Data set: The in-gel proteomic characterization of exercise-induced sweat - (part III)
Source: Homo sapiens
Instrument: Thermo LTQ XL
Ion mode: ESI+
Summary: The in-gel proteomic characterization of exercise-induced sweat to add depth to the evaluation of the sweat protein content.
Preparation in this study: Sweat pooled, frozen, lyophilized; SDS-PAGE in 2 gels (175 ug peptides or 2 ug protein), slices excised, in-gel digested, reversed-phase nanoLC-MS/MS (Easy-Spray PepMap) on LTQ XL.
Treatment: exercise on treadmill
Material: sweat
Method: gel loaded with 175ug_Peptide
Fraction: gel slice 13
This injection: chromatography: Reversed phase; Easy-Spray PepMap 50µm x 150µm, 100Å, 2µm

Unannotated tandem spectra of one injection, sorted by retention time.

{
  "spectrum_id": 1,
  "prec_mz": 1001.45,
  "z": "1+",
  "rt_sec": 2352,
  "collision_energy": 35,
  "ms2": [[683.40, 73], [700.47, 999], [933.85, 104], [957.39, 32], [967.31, 33], [983.28, 133], [984.52, 159]]
}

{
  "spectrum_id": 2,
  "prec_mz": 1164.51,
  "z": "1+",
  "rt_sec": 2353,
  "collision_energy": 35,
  "ms2": [[553.33, 30], [682.49, 63], [683.42, 122], [700.37, 999], [815.45, 79], [965.47, 37], [1103.74, 31], [1115.15, 31], [1119.66, 36], [1120.68, 155], [1129.54, 100], [1130.55, 32], [1145.51, 109], [1146.57, 295], [1147.59, 345]]
}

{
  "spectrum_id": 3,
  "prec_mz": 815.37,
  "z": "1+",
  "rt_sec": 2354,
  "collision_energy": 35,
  "ms2": [[682.48, 53], [683.40, 58], [700.41, 999], [771.44, 66], [778.93, 39], [780.15, 45], [796.40, 108], [797.38, 230], [798.37, 210]]
}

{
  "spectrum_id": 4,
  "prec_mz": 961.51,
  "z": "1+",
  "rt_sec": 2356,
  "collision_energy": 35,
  "ms2": [[458.23, 199], [504.45, 138], [525.90, 129], [554.22, 130], [570.23, 161], [571.33, 192], [572.34, 254], [589.01, 167], [617.43, 332], [657.18, 194], [667.22, 276], [684.22, 179], [685.32, 431], [702.28, 622], [798.26, 276], [815.55, 120], [846.62, 581], [917.18, 126], [925.42, 138], [942.63, 999], [943.59, 762], [944.63, 315]]
}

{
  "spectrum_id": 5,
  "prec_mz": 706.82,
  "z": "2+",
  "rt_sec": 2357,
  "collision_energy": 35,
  "ms2": [[221.18, 156], [390.31, 129], [553.24, 148], [582.88, 526], [584.01, 176], [585.04, 116], [591.96, 118], [647.00, 142], [663.01, 127], [669.49, 127], [670.29, 115], [671.12, 158], [675.81, 196], [684.87, 169], [686.09, 124], [688.13, 698], [689.05, 999], [696.67, 158], [697.70, 185], [815.55, 448], [1001.60, 529], [1164.56, 769]]
}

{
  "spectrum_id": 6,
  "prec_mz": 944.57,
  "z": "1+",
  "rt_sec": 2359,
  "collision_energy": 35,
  "ms2": [[344.16, 47], [375.25, 54], [439.21, 58], [457.16, 112], [542.29, 39], [552.25, 151], [570.24, 157], [698.49, 84], [769.54, 31], [779.57, 221], [797.49, 999], [925.90, 41], [926.63, 77]]
}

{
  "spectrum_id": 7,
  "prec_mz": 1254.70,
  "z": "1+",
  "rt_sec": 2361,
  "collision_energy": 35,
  "ms2": [[586.16, 36], [636.25, 52], [699.42, 35], [731.27, 39], [749.37, 118], [767.46, 83], [862.35, 187], [880.39, 141], [1008.42, 78], [1089.61, 258], [1107.01, 51], [1107.67, 999], [1125.77, 34], [1235.97, 55], [1236.70, 71]]
}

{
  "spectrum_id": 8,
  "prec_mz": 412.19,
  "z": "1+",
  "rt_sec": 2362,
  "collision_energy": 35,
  "ms2": [[136.11, 119], [233.95, 63], [248.04, 73], [249.09, 148], [265.01, 888], [265.86, 41], [267.98, 117], [277.18, 999], [283.14, 53], [299.28, 64], [311.06, 185], [352.02, 89], [366.51, 110], [367.25, 190], [368.24, 123], [369.19, 70], [375.73, 55], [383.19, 45], [384.17, 91], [393.44, 204], [394.19, 341], [395.21, 119]]
}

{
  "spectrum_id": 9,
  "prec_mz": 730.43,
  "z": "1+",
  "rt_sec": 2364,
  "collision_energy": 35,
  "ms2": [[242.16, 87], [375.38, 148], [484.17, 162], [488.38, 97], [547.53, 119], [565.43, 637], [583.40, 678], [593.86, 94], [608.03, 88], [615.77, 169], [686.14, 336], [693.81, 142], [694.61, 102], [699.31, 152], [700.18, 83], [708.03, 539], [708.84, 94], [711.28, 122], [712.14, 999], [712.76, 823], [720.89, 73], [721.53, 82]]
}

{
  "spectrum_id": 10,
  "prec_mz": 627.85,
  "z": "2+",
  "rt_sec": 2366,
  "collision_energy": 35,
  "ms2": [[375.29, 101], [513.09, 176], [514.04, 157], [533.00, 125], [534.02, 189], [567.46, 95], [582.96, 104], [589.19, 102], [591.03, 152], [591.87, 97], [607.07, 250], [608.31, 147], [609.17, 999], [610.07, 465], [618.66, 181], [730.45, 127], [767.44, 85], [862.39, 88], [880.45, 171], [944.66, 111], [1008.39, 294], [1107.64, 190]]
}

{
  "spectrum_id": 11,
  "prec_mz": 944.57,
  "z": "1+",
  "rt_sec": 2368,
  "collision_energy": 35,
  "ms2": [[344.16, 46], [375.29, 44], [439.15, 88], [457.19, 97], [488.44, 40], [552.22, 192], [570.21, 189], [601.41, 49], [698.39, 104], [730.48, 43], [779.74, 208], [797.48, 999], [807.77, 31], [829.85, 49], [900.77, 42], [907.98, 36], [924.04, 72], [925.68, 134], [926.48, 194], [927.32, 65]]
}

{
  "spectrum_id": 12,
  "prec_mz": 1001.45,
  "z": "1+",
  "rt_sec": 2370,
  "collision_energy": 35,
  "ms2": [[656.51, 31], [682.40, 34], [683.40, 61], [700.46, 999], [886.92, 34], [933.82, 201], [934.67, 50], [957.41, 44], [967.66, 48], [969.62, 36], [982.49, 77], [983.47, 140], [984.52, 155]]
}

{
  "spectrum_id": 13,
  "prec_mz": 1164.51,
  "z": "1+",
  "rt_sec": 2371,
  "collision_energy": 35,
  "ms2": [[536.09, 40], [583.43, 39], [682.53, 39], [683.39, 62], [700.41, 999], [798.67, 35], [815.36, 70], [965.51, 54], [1102.50, 33], [1103.58, 31], [1119.87, 50], [1120.51, 102], [1128.60, 75], [1129.63, 83], [1130.50, 31], [1135.34, 41], [1142.55, 34], [1144.39, 40], [1145.54, 636], [1146.58, 457], [1147.57, 308], [1149.52, 35]]
}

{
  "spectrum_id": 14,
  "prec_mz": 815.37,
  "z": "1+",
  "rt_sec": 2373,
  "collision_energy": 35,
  "ms2": [[513.24, 52], [683.38, 56], [692.94, 56], [699.84, 77], [700.45, 999], [721.94, 57], [768.71, 78], [771.64, 57], [778.29, 79], [779.00, 71], [784.46, 62], [792.64, 107], [793.67, 141], [794.91, 76], [795.76, 62], [797.14, 415], [798.42, 323], [799.73, 123], [800.34, 82], [802.79, 57], [804.72, 68], [805.46, 55]]
}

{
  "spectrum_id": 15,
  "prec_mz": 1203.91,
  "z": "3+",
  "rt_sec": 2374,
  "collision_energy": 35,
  "ms2": [[1111.24, 351], [1112.09, 249], [1117.61, 186], [1137.90, 266], [1165.54, 242], [1171.11, 390], [1172.08, 153], [1174.97, 277], [1183.28, 168], [1184.78, 158], [1186.28, 562], [1289.89, 153], [1361.02, 168], [1462.08, 588], [1518.19, 399], [1552.84, 287], [1553.75, 298], [1561.63, 999], [1562.47, 372], [1611.09, 331], [1611.89, 401], [1666.73, 155]]
}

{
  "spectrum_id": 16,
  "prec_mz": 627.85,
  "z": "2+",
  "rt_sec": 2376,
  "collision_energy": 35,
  "ms2": [[375.19, 76], [491.26, 82], [505.09, 68], [512.93, 164], [514.06, 134], [533.04, 172], [533.93, 95], [567.93, 103], [569.11, 73], [583.06, 170], [584.23, 96], [590.96, 243], [591.97, 120], [599.55, 86], [607.00, 332], [608.03, 135], [609.10, 999], [610.08, 531], [619.08, 95], [880.42, 209], [944.59, 85], [1008.42, 110]]
}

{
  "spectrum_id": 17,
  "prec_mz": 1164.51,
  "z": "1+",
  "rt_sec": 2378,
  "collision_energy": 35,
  "ms2": [[656.25, 33], [665.35, 33], [682.97, 97], [700.42, 999], [815.35, 44], [858.38, 31], [964.66, 50], [1096.30, 30], [1099.82, 36], [1102.56, 41], [1107.10, 87], [1119.83, 43], [1120.57, 88], [1127.75, 120], [1129.52, 79], [1132.84, 34], [1135.84, 50], [1145.31, 245], [1146.39, 355], [1147.54, 395]]
}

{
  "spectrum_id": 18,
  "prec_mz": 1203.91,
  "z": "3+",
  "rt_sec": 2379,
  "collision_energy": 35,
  "ms2": [[1111.81, 621], [1165.83, 380], [1170.05, 283], [1171.00, 427], [1171.84, 660], [1185.58, 714], [1186.51, 798], [1189.22, 542], [1333.68, 340], [1396.13, 296], [1405.16, 372], [1461.13, 485], [1461.85, 461], [1518.06, 278], [1519.06, 303], [1552.52, 273], [1553.22, 320], [1561.61, 999], [1562.49, 657], [1611.06, 917], [1611.91, 841], [1675.49, 342]]
}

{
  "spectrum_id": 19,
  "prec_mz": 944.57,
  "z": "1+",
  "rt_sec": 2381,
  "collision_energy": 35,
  "ms2": [[344.16, 52], [439.19, 70], [454.42, 42], [457.19, 114], [552.19, 172], [570.33, 173], [583.46, 40], [698.45, 68], [779.60, 249], [797.54, 999], [807.39, 44], [829.94, 58], [897.90, 64], [900.49, 41], [908.02, 79], [913.37, 40], [921.91, 49], [922.79, 70], [923.50, 102], [926.23, 255], [927.08, 66], [927.99, 45]]
}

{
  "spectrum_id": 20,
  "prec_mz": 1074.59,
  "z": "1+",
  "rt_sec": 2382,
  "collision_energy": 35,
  "ms2": [[570.28, 183], [667.19, 247], [683.34, 212], [685.39, 444], [770.28, 244], [798.31, 213], [813.21, 183], [831.67, 227], [846.48, 673], [927.37, 229], [959.72, 358], [1009.54, 284], [1027.83, 179], [1037.94, 179], [1041.80, 999], [1043.08, 265], [1047.79, 177], [1054.30, 303], [1055.53, 591], [1056.42, 567], [1057.31, 349], [1058.13, 178]]
}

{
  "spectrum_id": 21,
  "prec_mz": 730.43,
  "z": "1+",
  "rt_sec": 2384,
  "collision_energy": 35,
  "ms2": [[356.12, 111], [484.25, 89], [488.37, 75], [565.44, 395], [583.34, 325], [593.96, 104], [607.89, 140], [615.90, 131], [635.88, 128], [670.49, 81], [671.30, 83], [685.25, 82], [686.12, 438], [686.98, 76], [693.96, 220], [694.92, 114], [708.09, 469], [710.07, 149], [711.90, 999], [712.69, 668], [720.79, 87], [721.64, 82]]
}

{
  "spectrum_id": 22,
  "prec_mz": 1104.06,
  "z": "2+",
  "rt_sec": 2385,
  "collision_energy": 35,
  "ms2": [[945.78, 147], [967.45, 160], [969.32, 170], [974.75, 166], [989.16, 207], [998.04, 163], [1010.39, 201], [1039.23, 246], [1040.56, 140], [1047.94, 386], [1051.16, 158], [1054.37, 299], [1059.28, 187], [1062.95, 147], [1077.77, 158], [1081.37, 438], [1083.85, 145], [1085.41, 859], [1086.47, 999], [1087.27, 413], [1090.07, 266], [1254.36, 152]]
}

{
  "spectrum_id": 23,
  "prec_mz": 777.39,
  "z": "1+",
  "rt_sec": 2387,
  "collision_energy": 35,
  "ms2": [[447.62, 98], [633.52, 128], [640.99, 121], [654.96, 185], [662.89, 248], [664.13, 80], [682.95, 96], [684.10, 93], [717.90, 122], [732.24, 78], [733.16, 101], [739.07, 103], [741.04, 269], [742.15, 80], [744.81, 79], [753.96, 76], [755.76, 86], [757.11, 89], [758.59, 436], [759.40, 999], [760.42, 480], [762.51, 73]]
}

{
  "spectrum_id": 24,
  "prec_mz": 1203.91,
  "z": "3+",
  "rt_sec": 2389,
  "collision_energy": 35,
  "ms2": [[1105.88, 261], [1111.98, 592], [1117.55, 391], [1159.87, 632], [1165.42, 268], [1171.14, 860], [1172.17, 271], [1182.12, 294], [1185.62, 572], [1186.65, 825], [1189.12, 326], [1192.24, 278], [1404.66, 315], [1461.52, 265], [1462.24, 322], [1518.83, 276], [1553.26, 355], [1561.28, 624], [1562.07, 999], [1562.95, 360], [1611.22, 385], [1612.01, 563]]
}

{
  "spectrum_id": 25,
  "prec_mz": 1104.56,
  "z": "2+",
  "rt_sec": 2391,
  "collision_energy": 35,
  "ms2": [[933.57, 131], [945.72, 95], [981.93, 111], [982.82, 86], [989.69, 136], [991.38, 93], [1009.91, 102], [1031.04, 86], [1031.83, 105], [1039.01, 87], [1039.84, 144], [1047.41, 214], [1048.15, 122], [1065.96, 109], [1078.16, 104], [1081.99, 144], [1083.84, 90], [1085.83, 312], [1086.75, 999], [1087.71, 169], [1089.88, 147], [1090.74, 140]]
}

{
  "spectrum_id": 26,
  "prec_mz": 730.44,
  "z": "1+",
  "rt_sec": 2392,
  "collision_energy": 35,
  "ms2": [[484.23, 112], [565.48, 382], [583.57, 378], [595.15, 69], [608.04, 71], [616.17, 130], [636.06, 97], [637.00, 128], [670.85, 108], [684.02, 74], [686.08, 269], [690.00, 69], [692.13, 69], [693.98, 284], [699.23, 71], [700.37, 70], [708.01, 383], [710.00, 155], [711.34, 225], [712.15, 999], [712.84, 545], [720.96, 89]]
}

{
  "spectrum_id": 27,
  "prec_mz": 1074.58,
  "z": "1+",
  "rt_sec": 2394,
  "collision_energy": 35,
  "ms2": [[571.40, 320], [617.33, 227], [649.39, 215], [685.48, 256], [798.39, 392], [815.42, 332], [846.00, 243], [846.74, 473], [928.48, 509], [937.85, 216], [959.59, 225], [1016.29, 419], [1021.30, 228], [1035.61, 274], [1040.99, 264], [1041.90, 926], [1042.95, 348], [1053.98, 225], [1055.17, 308], [1056.03, 999], [1056.73, 645], [1057.66, 633]]
}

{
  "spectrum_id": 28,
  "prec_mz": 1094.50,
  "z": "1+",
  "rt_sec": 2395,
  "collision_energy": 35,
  "ms2": [[629.25, 66], [820.82, 54], [882.49, 52], [895.48, 67], [957.68, 69], [958.63, 68], [971.81, 119], [979.76, 86], [1008.86, 77], [1031.89, 50], [1034.24, 54], [1047.71, 74], [1048.85, 104], [1058.63, 94], [1059.56, 86], [1064.39, 55], [1067.31, 48], [1072.60, 52], [1073.86, 62], [1075.63, 434], [1076.49, 999], [1077.58, 350]]
}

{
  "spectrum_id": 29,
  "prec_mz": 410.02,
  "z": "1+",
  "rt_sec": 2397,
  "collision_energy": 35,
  "ms2": [[178.06, 72], [184.10, 187], [186.01, 201], [200.18, 137], [232.07, 819], [263.86, 278], [265.09, 330], [266.01, 828], [325.14, 98], [337.23, 69], [349.43, 102], [350.06, 498], [350.96, 98], [365.09, 164], [366.15, 162], [367.18, 113], [369.09, 81], [382.04, 120], [388.97, 98], [390.92, 999], [391.95, 999], [392.98, 274]]
}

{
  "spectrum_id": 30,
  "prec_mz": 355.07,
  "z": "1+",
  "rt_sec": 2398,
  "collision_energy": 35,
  "ms2": [[266.97, 999], [285.00, 126], [291.08, 108], [311.11, 64], [327.12, 37], [335.03, 30], [336.36, 94], [337.04, 303], [339.02, 61]]
}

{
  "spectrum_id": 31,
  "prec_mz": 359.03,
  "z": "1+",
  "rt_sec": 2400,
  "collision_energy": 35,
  "ms2": [[212.08, 91], [227.13, 43], [245.08, 53], [264.92, 41], [268.40, 32], [269.17, 36], [270.05, 51], [298.92, 41], [313.08, 49], [314.15, 48], [315.03, 113], [318.10, 51], [323.05, 46], [327.01, 32], [331.09, 44], [338.51, 36], [339.12, 62], [340.46, 281], [341.10, 999], [342.09, 100], [358.95, 77]]
}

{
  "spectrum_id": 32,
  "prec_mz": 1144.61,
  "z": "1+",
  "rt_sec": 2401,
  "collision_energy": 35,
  "ms2": [[556.86, 120], [574.35, 218], [703.09, 121], [852.77, 209], [883.44, 168], [935.33, 138], [953.63, 135], [996.07, 230], [1023.33, 132], [1029.74, 124], [1082.75, 231], [1085.18, 131], [1090.18, 160], [1098.74, 179], [1100.15, 182], [1114.74, 211], [1115.94, 164], [1123.24, 161], [1125.93, 472], [1126.64, 999], [1127.70, 561], [1129.34, 119]]
}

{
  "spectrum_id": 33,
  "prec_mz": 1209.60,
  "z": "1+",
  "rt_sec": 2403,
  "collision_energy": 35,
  "ms2": [[727.16, 60], [1007.67, 72], [1078.68, 131], [1095.66, 57], [1113.62, 78], [1117.32, 57], [1144.70, 143], [1147.61, 171], [1148.61, 99], [1151.49, 60], [1164.35, 66], [1165.69, 405], [1172.53, 86], [1173.34, 186], [1174.81, 139], [1175.70, 65], [1177.36, 83], [1178.56, 56], [1182.05, 235], [1190.67, 696], [1191.65, 999], [1192.70, 363]]
}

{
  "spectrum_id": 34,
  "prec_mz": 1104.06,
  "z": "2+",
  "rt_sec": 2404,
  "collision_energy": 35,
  "ms2": [[910.14, 257], [967.97, 283], [990.14, 287], [998.37, 289], [1030.84, 418], [1047.79, 678], [1054.66, 582], [1060.78, 266], [1067.62, 423], [1068.55, 344], [1072.37, 483], [1073.33, 256], [1074.44, 330], [1081.78, 405], [1082.69, 384], [1084.64, 463], [1085.66, 989], [1086.63, 999], [1087.28, 486], [1090.14, 481], [1268.64, 258], [1470.46, 286]]
}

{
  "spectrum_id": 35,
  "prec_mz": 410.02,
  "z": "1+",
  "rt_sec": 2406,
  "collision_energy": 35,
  "ms2": [[184.03, 95], [186.10, 157], [199.93, 161], [231.97, 614], [264.12, 107], [265.08, 265], [266.01, 643], [349.22, 91], [350.01, 320], [351.11, 85], [365.06, 182], [365.93, 191], [366.98, 79], [368.36, 78], [369.03, 160], [373.06, 82], [373.95, 77], [382.04, 88], [389.07, 123], [390.92, 957], [391.98, 999], [392.97, 357]]
}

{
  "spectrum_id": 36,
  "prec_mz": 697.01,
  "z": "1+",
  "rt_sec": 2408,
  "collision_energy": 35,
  "ms2": [[336.09, 352], [356.15, 56], [384.09, 100], [507.98, 999], [509.13, 52], [520.04, 81], [535.99, 436], [561.14, 93], [574.98, 67], [583.09, 99], [597.10, 57], [603.04, 105], [637.13, 50], [652.78, 131], [660.13, 56], [660.98, 97], [668.51, 58], [676.08, 55], [676.96, 100], [678.10, 193], [679.02, 812], [680.23, 71]]
}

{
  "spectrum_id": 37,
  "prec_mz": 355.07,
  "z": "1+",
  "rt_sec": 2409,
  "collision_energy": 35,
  "ms2": [[266.99, 999], [284.93, 146], [291.05, 109], [311.14, 60], [319.03, 35], [327.21, 37], [336.35, 83], [337.04, 299], [338.09, 36], [339.18, 52], [354.85, 40]]
}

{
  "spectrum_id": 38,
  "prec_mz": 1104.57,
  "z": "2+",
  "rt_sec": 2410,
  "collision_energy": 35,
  "ms2": [[903.20, 205], [916.14, 220], [940.96, 203], [949.42, 182], [989.46, 208], [990.64, 268], [998.48, 254], [1018.68, 185], [1029.51, 275], [1038.81, 349], [1039.83, 435], [1047.60, 414], [1048.52, 474], [1054.84, 407], [1063.10, 220], [1069.68, 300], [1082.43, 439], [1085.88, 230], [1086.97, 999], [1087.67, 715], [1090.09, 304], [1090.90, 334]]
}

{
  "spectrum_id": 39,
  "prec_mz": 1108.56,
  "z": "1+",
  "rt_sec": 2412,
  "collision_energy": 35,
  "ms2": [[627.32, 166], [644.13, 646], [715.45, 146], [763.37, 202], [829.80, 110], [846.73, 116], [878.96, 111], [882.48, 392], [937.72, 255], [943.95, 219], [960.65, 390], [961.73, 138], [993.78, 175], [995.07, 109], [1045.46, 273], [1073.58, 151], [1075.61, 118], [1076.54, 158], [1086.60, 113], [1089.63, 785], [1090.61, 999], [1091.55, 880]]
}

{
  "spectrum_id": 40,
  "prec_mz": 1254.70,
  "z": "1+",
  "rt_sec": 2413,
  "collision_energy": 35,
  "ms2": [[699.74, 77], [715.73, 116], [731.46, 74], [749.23, 176], [767.48, 99], [862.34, 118], [880.40, 153], [1004.43, 80], [1008.36, 78], [1089.64, 334], [1107.68, 999], [1112.07, 70], [1118.45, 101], [1120.41, 102], [1140.13, 110], [1171.72, 93], [1180.33, 74], [1190.31, 122], [1205.97, 113], [1236.22, 323], [1237.02, 214], [1239.55, 91]]
}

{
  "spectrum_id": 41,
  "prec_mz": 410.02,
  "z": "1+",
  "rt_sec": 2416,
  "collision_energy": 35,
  "ms2": [[184.06, 125], [185.97, 170], [200.13, 127], [232.07, 507], [263.93, 125], [264.99, 222], [266.02, 470], [314.98, 68], [350.02, 280], [364.20, 68], [365.21, 137], [366.11, 110], [367.02, 75], [368.41, 79], [369.07, 94], [381.14, 105], [382.14, 92], [390.13, 94], [391.11, 552], [391.99, 999], [393.02, 237], [409.95, 69]]
}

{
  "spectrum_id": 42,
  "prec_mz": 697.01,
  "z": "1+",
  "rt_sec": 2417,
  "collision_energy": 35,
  "ms2": [[336.02, 286], [356.02, 57], [383.94, 92], [507.97, 999], [520.16, 47], [535.95, 422], [537.01, 30], [560.11, 35], [561.04, 40], [582.55, 63], [583.29, 53], [603.12, 58], [650.81, 35], [652.03, 39], [653.13, 54], [660.93, 60], [668.53, 40], [676.87, 37], [678.85, 435], [680.19, 95]]
}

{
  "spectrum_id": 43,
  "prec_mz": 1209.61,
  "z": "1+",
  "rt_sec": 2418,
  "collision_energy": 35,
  "ms2": [[701.50, 38], [1078.59, 41], [1096.65, 50], [1108.50, 81], [1137.41, 31], [1147.67, 62], [1148.71, 57], [1163.64, 37], [1164.68, 37], [1165.66, 459], [1173.58, 123], [1174.60, 94], [1175.80, 31], [1181.75, 148], [1190.83, 111], [1191.66, 999], [1192.68, 325]]
}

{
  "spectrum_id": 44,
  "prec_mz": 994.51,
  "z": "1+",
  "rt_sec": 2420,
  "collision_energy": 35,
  "ms2": [[465.25, 52], [530.29, 84], [609.32, 66], [667.33, 57], [739.18, 99], [756.52, 51], [768.31, 52], [830.60, 77], [864.32, 51], [881.49, 161], [932.49, 141], [933.44, 104], [936.34, 83], [948.58, 67], [949.59, 84], [950.61, 215], [958.51, 247], [959.56, 152], [966.54, 506], [975.83, 149], [976.56, 999], [977.55, 813]]
}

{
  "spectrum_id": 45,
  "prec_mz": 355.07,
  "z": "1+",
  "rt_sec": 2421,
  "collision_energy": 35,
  "ms2": [[266.96, 999], [270.13, 32], [285.04, 140], [291.02, 145], [310.23, 43], [311.09, 44], [327.26, 52], [336.28, 111], [337.02, 408], [338.11, 59], [339.12, 48]]
}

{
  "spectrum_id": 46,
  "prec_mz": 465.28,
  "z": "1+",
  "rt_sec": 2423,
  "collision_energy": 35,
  "ms2": [[211.13, 39], [239.24, 80], [251.13, 32], [319.09, 74], [336.15, 46], [352.25, 213], [362.16, 134], [371.05, 39], [380.24, 206], [392.20, 31], [419.26, 177], [421.17, 123], [429.00, 33], [437.30, 655], [444.94, 32], [447.14, 999], [448.06, 75], [464.97, 35]]
}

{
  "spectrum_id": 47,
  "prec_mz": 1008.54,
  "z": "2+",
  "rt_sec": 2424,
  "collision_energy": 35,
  "ms2": [[601.59, 109], [758.48, 262], [780.19, 175], [827.83, 143], [836.50, 602], [837.13, 239], [845.50, 233], [932.50, 576], [933.64, 130], [942.86, 146], [951.37, 999], [971.57, 463], [972.57, 108], [990.45, 127], [991.33, 172], [1045.58, 553], [1046.58, 121], [1084.61, 258], [1171.72, 108], [1201.73, 482], [1202.76, 126], [1314.84, 213]]
}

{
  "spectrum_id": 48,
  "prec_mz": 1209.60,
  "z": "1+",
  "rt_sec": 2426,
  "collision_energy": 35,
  "ms2": [[745.36, 39], [937.53, 35], [1078.53, 32], [1096.56, 58], [1108.68, 69], [1147.69, 59], [1148.71, 66], [1163.59, 36], [1164.84, 87], [1165.67, 441], [1173.64, 105], [1174.61, 143], [1181.60, 131], [1190.92, 147], [1191.62, 999], [1192.58, 362]]
}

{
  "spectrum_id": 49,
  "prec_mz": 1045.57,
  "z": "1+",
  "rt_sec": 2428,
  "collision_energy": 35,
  "ms2": [[521.28, 86], [634.37, 44], [698.24, 56], [741.54, 111], [758.53, 166], [827.65, 44], [828.58, 43], [845.49, 64], [980.62, 47], [983.46, 40], [997.59, 70], [998.80, 52], [1001.52, 315], [1003.31, 48], [1008.90, 41], [1009.72, 120], [1010.56, 73], [1011.43, 51], [1015.63, 312], [1026.88, 104], [1027.62, 999], [1028.58, 402]]
}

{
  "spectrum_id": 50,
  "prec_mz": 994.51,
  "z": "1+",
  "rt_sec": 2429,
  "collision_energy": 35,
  "ms2": [[530.28, 87], [609.37, 47], [626.43, 51], [722.46, 72], [739.45, 91], [756.36, 53], [768.46, 60], [857.56, 65], [863.54, 72], [881.50, 187], [932.50, 126], [933.69, 67], [948.51, 58], [949.53, 88], [950.55, 216], [957.94, 49], [958.71, 196], [959.59, 181], [966.57, 506], [976.01, 249], [976.71, 999], [977.66, 814]]
}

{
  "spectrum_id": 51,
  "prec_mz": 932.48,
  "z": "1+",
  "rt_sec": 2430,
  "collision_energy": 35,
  "ms2": [[497.31, 76], [521.31, 89], [590.29, 65], [723.67, 51], [741.50, 230], [758.55, 186], [809.65, 79], [817.79, 68], [827.42, 75], [884.49, 141], [887.72, 87], [888.54, 301], [896.59, 189], [897.53, 59], [898.63, 68], [902.05, 95], [902.65, 324], [903.50, 58], [910.09, 52], [913.80, 165], [914.58, 999], [915.55, 432]]
}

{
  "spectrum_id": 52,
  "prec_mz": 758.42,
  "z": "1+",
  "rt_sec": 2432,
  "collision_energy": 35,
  "ms2": [[359.20, 51], [480.17, 52], [521.29, 53], [566.37, 48], [643.88, 110], [663.57, 44], [665.02, 73], [680.63, 52], [696.44, 47], [697.81, 61], [698.60, 174], [699.96, 71], [711.76, 58], [713.88, 64], [714.55, 192], [721.75, 82], [722.44, 122], [723.41, 67], [736.47, 72], [740.32, 999], [741.53, 422], [748.67, 66]]
}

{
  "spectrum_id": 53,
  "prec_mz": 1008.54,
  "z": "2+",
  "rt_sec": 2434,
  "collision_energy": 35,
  "ms2": [[601.53, 117], [758.48, 314], [780.02, 142], [836.74, 999], [845.53, 271], [894.05, 109], [932.51, 552], [933.48, 163], [942.37, 112], [951.06, 603], [951.70, 363], [971.57, 497], [972.69, 158], [990.60, 168], [991.40, 195], [1045.61, 657], [1046.64, 142], [1084.63, 234], [1171.68, 148], [1201.81, 610], [1202.93, 114], [1314.82, 234]]
}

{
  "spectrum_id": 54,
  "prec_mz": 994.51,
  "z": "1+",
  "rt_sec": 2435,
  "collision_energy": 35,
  "ms2": [[530.36, 134], [581.50, 49], [626.25, 66], [643.19, 44], [739.44, 80], [768.52, 74], [830.22, 58], [863.42, 46], [881.40, 200], [919.94, 53], [932.43, 123], [933.55, 109], [936.03, 63], [948.53, 85], [949.58, 119], [950.59, 219], [958.60, 177], [959.63, 153], [966.49, 499], [975.99, 374], [976.78, 999], [977.64, 613]]
}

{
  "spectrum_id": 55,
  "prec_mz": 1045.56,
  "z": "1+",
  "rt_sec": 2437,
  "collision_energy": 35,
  "ms2": [[434.46, 43], [521.11, 119], [652.31, 73], [698.52, 80], [731.46, 41], [741.47, 117], [749.35, 49], [758.19, 109], [827.83, 64], [845.59, 49], [930.80, 52], [980.99, 71], [985.35, 41], [997.64, 88], [1001.55, 259], [1009.44, 171], [1010.46, 81], [1011.87, 62], [1015.69, 413], [1026.94, 202], [1027.65, 999], [1028.71, 420]]
}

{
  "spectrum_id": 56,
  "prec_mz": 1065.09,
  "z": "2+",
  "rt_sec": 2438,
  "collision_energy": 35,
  "ms2": [[758.47, 177], [836.60, 526], [837.27, 270], [845.52, 261], [932.66, 396], [933.59, 244], [942.86, 149], [951.36, 999], [1034.58, 100], [1045.55, 567], [1046.71, 397], [1047.52, 264], [1048.33, 133], [1084.60, 125], [1197.71, 248], [1198.73, 97], [1201.70, 369], [1202.81, 169], [1284.50, 90], [1314.73, 147], [1315.65, 98], [1427.95, 100]]
}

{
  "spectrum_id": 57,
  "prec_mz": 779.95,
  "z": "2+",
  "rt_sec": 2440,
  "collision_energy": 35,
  "ms2": [[514.31, 473], [601.31, 215], [627.35, 390], [658.11, 521], [664.58, 231], [665.23, 206], [666.11, 229], [714.31, 223], [743.11, 213], [744.11, 190], [758.23, 376], [758.89, 300], [759.84, 273], [761.21, 863], [762.06, 661], [762.76, 384], [771.28, 463], [845.59, 209], [932.65, 999], [933.58, 321], [1045.65, 814], [1201.76, 192]]
}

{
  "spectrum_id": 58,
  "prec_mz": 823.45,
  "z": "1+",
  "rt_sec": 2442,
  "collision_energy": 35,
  "ms2": [[553.44, 70], [579.29, 56], [668.43, 56], [686.45, 68], [687.24, 50], [692.46, 76], [701.14, 52], [709.07, 190], [710.20, 139], [729.12, 78], [760.85, 83], [763.84, 54], [777.09, 97], [779.50, 164], [786.47, 55], [787.32, 258], [795.49, 516], [802.51, 54], [803.63, 86], [804.67, 649], [805.45, 999], [806.41, 236]]
}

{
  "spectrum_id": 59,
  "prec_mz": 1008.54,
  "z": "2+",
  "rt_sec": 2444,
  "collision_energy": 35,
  "ms2": [[758.51, 252], [780.05, 141], [836.83, 999], [845.52, 276], [932.53, 497], [933.56, 278], [942.27, 146], [943.33, 132], [951.09, 554], [951.80, 701], [971.43, 518], [972.58, 235], [977.36, 119], [990.53, 190], [991.47, 163], [1045.64, 653], [1046.59, 286], [1084.64, 219], [1085.59, 117], [1201.72, 572], [1202.75, 277], [1314.81, 190]]
}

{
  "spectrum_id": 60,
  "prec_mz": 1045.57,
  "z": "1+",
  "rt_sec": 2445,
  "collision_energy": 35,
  "ms2": [[408.24, 69], [521.48, 100], [590.37, 63], [698.49, 72], [741.48, 96], [758.50, 189], [845.41, 76], [930.90, 65], [983.60, 62], [984.64, 75], [997.59, 56], [998.94, 60], [1001.60, 368], [1008.80, 92], [1009.77, 111], [1010.98, 95], [1012.99, 60], [1015.62, 429], [1025.02, 93], [1026.93, 211], [1027.76, 999], [1028.66, 367]]
}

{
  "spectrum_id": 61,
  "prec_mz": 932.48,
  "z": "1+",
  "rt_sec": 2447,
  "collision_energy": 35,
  "ms2": [[521.39, 78], [698.49, 112], [741.49, 166], [758.34, 133], [796.41, 81], [809.90, 99], [817.87, 204], [870.40, 96], [884.56, 150], [888.13, 163], [888.79, 212], [896.63, 110], [897.41, 82], [898.65, 111], [902.57, 528], [911.88, 108], [913.20, 128], [913.91, 226], [914.53, 999], [915.47, 475], [916.40, 74], [920.03, 72]]
}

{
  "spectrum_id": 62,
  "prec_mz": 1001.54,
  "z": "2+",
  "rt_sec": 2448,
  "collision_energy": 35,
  "ms2": [[594.65, 125], [700.38, 999], [701.46, 303], [758.38, 294], [829.90, 750], [845.53, 196], [932.55, 682], [933.62, 223], [935.79, 112], [943.67, 112], [944.37, 834], [979.30, 110], [983.55, 288], [984.40, 435], [985.46, 124], [1045.70, 531], [1046.67, 275], [1070.44, 152], [1187.81, 402], [1188.75, 257], [1300.93, 191], [1741.72, 114]]
}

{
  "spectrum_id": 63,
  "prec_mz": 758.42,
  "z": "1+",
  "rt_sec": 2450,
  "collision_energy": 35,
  "ms2": [[480.41, 122], [602.37, 115], [622.12, 136], [643.96, 374], [661.61, 145], [663.76, 197], [697.20, 160], [698.32, 245], [698.98, 316], [700.19, 130], [711.77, 203], [712.68, 132], [713.90, 170], [714.52, 205], [722.09, 339], [723.34, 232], [738.14, 163], [739.03, 169], [739.92, 999], [740.64, 979], [741.43, 842], [748.83, 127]]
}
